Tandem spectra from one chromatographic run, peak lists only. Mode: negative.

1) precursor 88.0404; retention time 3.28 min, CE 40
**MAJOR (over 33%)** 88.040
**MINOR (up to 8%)** 82.879

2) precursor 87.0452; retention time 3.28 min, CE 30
**MAJOR (over 33%)** 87.045
**MODERATE (8 to 33%)** 51.340, 59.295, 72.742

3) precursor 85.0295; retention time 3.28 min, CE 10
**MAJOR (over 33%)** 57.993, 85.030

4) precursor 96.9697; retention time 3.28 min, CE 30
**MAJOR (over 33%)** 78.959, 96.970
**MODERATE (8 to 33%)** 76.983

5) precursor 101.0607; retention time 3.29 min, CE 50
**MAJOR (over 33%)** 101.061
**MODERATE (8 to 33%)** 59.014

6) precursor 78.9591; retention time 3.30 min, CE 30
**MAJOR (over 33%)** 78.959
**MODERATE (8 to 33%)** 50.797, 60.460

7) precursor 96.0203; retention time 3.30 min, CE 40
**MAJOR (over 33%)** 96.020
**MINOR (up to 8%)** 68.014, 75.505

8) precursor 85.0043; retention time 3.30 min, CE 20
**MAJOR (over 33%)** 51.769, 55.880

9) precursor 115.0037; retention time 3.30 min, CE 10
**MAJOR (over 33%)** 115.060
**MINOR (up to 8%)** 114.056, 114.921, 114.935, 115.020, 115.032, 115.039, 115.093

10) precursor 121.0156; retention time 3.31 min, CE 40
**MAJOR (over 33%)** 121.016
**MODERATE (8 to 33%)** 94.024
**MINOR (up to 8%)** 53.970, 93.021, 94.018

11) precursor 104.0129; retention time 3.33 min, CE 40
**MAJOR (over 33%)** 104.013
**MODERATE (8 to 33%)** 61.989
**MINOR (up to 8%)** 54.635, 84.756, 94.841

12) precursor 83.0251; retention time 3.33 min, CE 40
**MAJOR (over 33%)** 83.025
**MODERATE (8 to 33%)** 55.019
**MINOR (up to 8%)** 72.666

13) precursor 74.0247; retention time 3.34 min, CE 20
**MAJOR (over 33%)** 74.025
**MINOR (up to 8%)** 62.344

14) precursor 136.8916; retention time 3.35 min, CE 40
**MAJOR (over 33%)** 136.892
**MODERATE (8 to 33%)** 93.035
**MINOR (up to 8%)** 65.999, 66.010, 93.046, 99.926

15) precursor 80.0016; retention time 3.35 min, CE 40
**MAJOR (over 33%)** 80.002

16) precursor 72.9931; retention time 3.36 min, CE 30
**MAJOR (over 33%)** 72.993
**MINOR (up to 8%)** 63.282

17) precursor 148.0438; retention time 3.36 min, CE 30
**MAJOR (over 33%)** 61.988, 62.986, 148.041
**MODERATE (8 to 33%)** 62.993, 120.045

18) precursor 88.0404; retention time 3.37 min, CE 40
**MAJOR (over 33%)** 88.041
**MINOR (up to 8%)** 55.294

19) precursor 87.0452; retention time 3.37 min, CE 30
**MAJOR (over 33%)** 87.045
**MODERATE (8 to 33%)** 54.758, 75.618

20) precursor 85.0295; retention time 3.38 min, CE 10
**MAJOR (over 33%)** 57.993, 85.030

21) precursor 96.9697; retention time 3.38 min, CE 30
**MAJOR (over 33%)** 78.959, 96.970
**MODERATE (8 to 33%)** 78.965, 80.899

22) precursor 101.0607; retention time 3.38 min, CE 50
**MAJOR (over 33%)** 101.061
**MODERATE (8 to 33%)** 59.014, 84.951

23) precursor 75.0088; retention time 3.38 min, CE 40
**MAJOR (over 33%)** 75.009
**MINOR (up to 8%)** 53.507, 64.091

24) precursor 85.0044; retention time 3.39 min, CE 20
**MAJOR (over 33%)** 58.714, 60.766, 76.014, 77.211

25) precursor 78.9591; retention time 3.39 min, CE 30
**MAJOR (over 33%)** 78.959
**MODERATE (8 to 33%)** 73.691

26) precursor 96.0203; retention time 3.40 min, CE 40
**MAJOR (over 33%)** 96.020
**MINOR (up to 8%)** 86.860

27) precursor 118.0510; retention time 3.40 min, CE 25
**MAJOR (over 33%)** 74.025, 118.051
**MODERATE (8 to 33%)** 72.009, 90.010
**MINOR (up to 8%)** 91.031

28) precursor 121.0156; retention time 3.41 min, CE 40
**MAJOR (over 33%)** 121.016
**MODERATE (8 to 33%)** 61.989, 93.021, 94.024
**MINOR (up to 8%)** 65.015, 67.046

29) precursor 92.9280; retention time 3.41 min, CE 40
**MAJOR (over 33%)** 65.015, 92.928
**MODERATE (8 to 33%)** 66.010
**MINOR (up to 8%)** 64.007, 65.998

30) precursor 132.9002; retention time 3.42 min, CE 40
**MAJOR (over 33%)** 132.900
**MINOR (up to 8%)** 71.014, 97.932, 115.004

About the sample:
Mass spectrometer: Thermo Orbitrap Exploris 120
Run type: pooled QC
Run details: material: Tumor cells; chromatography: HILIC; Atlantis Premier BEH Z-HILIC Column (2.1 × 100 mm, 1.7 μm)
Project: Metabolic Flux Analysis of Glycolysis and the Pentose Phosphate Pathway Using U-¹³C-Glucose Stable Isotope Tracing in Wild-type and sgTIGAR HT-29 Cl.16E Cells
Repository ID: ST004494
